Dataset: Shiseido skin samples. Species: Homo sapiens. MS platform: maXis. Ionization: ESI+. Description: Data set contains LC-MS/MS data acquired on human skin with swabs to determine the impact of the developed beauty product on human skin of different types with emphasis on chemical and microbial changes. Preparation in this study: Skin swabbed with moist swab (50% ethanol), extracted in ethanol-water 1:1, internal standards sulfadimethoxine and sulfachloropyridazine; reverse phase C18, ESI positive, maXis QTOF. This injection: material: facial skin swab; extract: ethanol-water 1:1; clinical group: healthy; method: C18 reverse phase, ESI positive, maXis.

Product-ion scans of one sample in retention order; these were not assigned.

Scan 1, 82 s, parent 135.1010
mz: [100.084]
RelativeIntensity: [100]

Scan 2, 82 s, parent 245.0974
mz: [184.120,189.041,226.951,227.035,240.067,245.097]
RelativeIntensity: [16,8,14,14,21,100]

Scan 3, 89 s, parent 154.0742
mz: [87.030,119.034,132.048,132.168,132.825,132.931,133.976,136.074,137.111]
RelativeIntensity: [100,17,60,70,31,50,39,71,64]

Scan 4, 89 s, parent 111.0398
mz: [79.018,88.024]
RelativeIntensity: [63,100]

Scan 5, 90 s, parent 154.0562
mz: [100.989,101.015,106.995,115.009,123.038,129.984,132.043,134.992,136.946,137.117,142.984,154.056]
RelativeIntensity: [11,15,12,14,17,18,21,12,15,18,21,100]

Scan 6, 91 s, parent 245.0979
mz: [118.084,131.974,180.927,185.994,219.022,219.960,226.073,227.034,234.810,245.100]
RelativeIntensity: [19,21,4,14,14,14,14,27,16,100]

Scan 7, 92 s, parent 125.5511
mz: [95.025,97.004,97.987,105.039,106.995,115.005,120.981]
RelativeIntensity: [98,50,51,83,100,50,61]

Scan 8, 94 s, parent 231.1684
mz: [112.108,146.043,183.914,203.917,205.029]
RelativeIntensity: [55,45,95,100,76]

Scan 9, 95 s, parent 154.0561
mz: [96.028,107.001,109.002,119.084,131.979,132.048,135.946,144.087,145.012,151.029,154.057]
RelativeIntensity: [28,39,46,32,28,41,41,34,28,35,100]

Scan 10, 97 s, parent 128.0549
mz: [99.002,110.013,114.043,117.014,118.010,123.045,125.143]
RelativeIntensity: [100,42,49,34,15,41,16]

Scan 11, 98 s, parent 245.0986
mz: [115.083,198.081,243.205,245.100]
RelativeIntensity: [20,7,10,100]

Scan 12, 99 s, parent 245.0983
mz: [95.086,155.013,198.957,223.071,226.142,226.866,245.099]
RelativeIntensity: [13,8,7,8,6,2,100]
